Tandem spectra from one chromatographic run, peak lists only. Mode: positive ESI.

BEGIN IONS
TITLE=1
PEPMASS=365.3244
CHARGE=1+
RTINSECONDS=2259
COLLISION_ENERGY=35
305.248 999
306.301 273
END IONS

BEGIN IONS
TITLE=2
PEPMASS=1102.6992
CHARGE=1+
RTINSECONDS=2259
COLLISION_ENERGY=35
339.157 93
391.332 49
485.340 209
486.254 136
487.183 76
504.256 92
514.075 55
607.263 71
608.313 110
632.287 52
647.160 257
648.249 244
665.169 846
666.308 999
746.335 49
892.260 87
893.208 57
971.387 50
1043.753 79
1044.510 177
1083.452 79
1084.475 358
END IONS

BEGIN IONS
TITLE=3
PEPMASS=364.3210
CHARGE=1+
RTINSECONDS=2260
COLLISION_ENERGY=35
305.275 999
END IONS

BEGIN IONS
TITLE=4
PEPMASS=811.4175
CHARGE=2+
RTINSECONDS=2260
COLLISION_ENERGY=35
666.073 232
666.805 44
679.716 365
680.486 425
722.606 179
727.684 60
728.482 42
736.525 999
737.460 203
788.127 213
789.083 43
793.116 77
793.905 40
994.400 54
1065.403 92
1066.377 52
1164.468 228
1165.471 154
1166.399 47
1221.471 127
1222.455 96
END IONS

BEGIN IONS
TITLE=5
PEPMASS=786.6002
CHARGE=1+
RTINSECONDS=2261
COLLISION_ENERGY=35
276.251 187
331.408 129
349.414 135
382.387 91
398.320 46
504.362 742
506.290 71
521.384 365
522.399 999
533.797 228
577.216 178
601.263 333
603.789 270
703.725 142
726.153 283
750.317 71
END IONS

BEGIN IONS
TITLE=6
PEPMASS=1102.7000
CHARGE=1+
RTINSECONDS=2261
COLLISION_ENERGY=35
339.177 97
391.243 71
485.346 208
486.269 224
536.233 42
607.352 100
608.327 75
632.231 44
647.195 180
648.342 331
665.176 795
666.213 999
892.356 80
893.251 68
971.555 68
989.501 60
1043.728 88
1044.399 235
1083.942 130
1084.672 380
END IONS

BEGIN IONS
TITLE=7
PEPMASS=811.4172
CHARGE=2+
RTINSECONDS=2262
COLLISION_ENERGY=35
666.075 232
666.925 43
680.077 669
680.939 126
722.658 152
723.452 62
727.619 40
736.619 999
737.423 202
787.743 76
788.384 119
793.107 87
793.969 58
994.510 47
1065.432 65
1066.392 56
1164.470 196
1165.448 168
1166.449 53
1221.486 106
1222.441 119
1223.455 42
END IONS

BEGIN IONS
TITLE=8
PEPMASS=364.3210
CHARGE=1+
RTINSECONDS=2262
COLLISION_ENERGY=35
305.338 999
END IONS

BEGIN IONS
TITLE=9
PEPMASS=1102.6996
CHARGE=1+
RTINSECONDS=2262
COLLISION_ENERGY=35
339.067 72
357.213 42
391.283 69
485.332 269
486.320 228
487.330 45
504.192 47
514.129 42
598.280 56
607.243 144
608.183 84
647.234 207
648.190 210
665.243 999
666.236 788
892.312 61
893.182 54
989.446 62
1043.395 83
1044.379 230
1083.439 132
1084.545 375
END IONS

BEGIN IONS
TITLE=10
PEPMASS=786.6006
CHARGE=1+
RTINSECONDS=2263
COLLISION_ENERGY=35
250.923 88
265.303 91
393.013 42
411.817 114
444.167 50
503.568 472
504.483 959
505.426 150
521.118 42
522.447 999
525.325 122
564.349 42
599.333 111
614.629 57
679.975 183
730.651 76
736.379 171
757.828 99
767.480 65
END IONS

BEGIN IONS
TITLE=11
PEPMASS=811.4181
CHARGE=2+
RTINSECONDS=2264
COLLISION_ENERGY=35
308.150 49
666.058 417
680.078 959
680.922 141
722.306 136
723.078 228
727.620 70
728.490 47
736.245 642
736.999 999
788.061 263
793.148 124
793.913 57
994.299 67
1065.305 123
1066.409 96
1164.434 258
1165.527 239
1166.441 71
1221.468 142
1222.472 131
1223.469 49
END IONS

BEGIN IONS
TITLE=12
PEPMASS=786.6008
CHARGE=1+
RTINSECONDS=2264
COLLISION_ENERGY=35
255.285 54
317.152 77
444.182 116
476.492 341
480.236 146
504.295 999
505.348 184
506.082 69
521.358 402
522.267 774
524.507 212
601.436 100
603.412 50
617.472 105
644.893 169
646.041 137
655.500 74
662.441 50
724.605 50
725.664 148
768.287 50
END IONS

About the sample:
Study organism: Spinacia oleracea
Acquired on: LTQ-FT (Thermo Fisher Scientific)
Sample: organism: Spinacia oleracea; treatment: UV cut film; cultivar: Nihon; tissue: leaf
Accession: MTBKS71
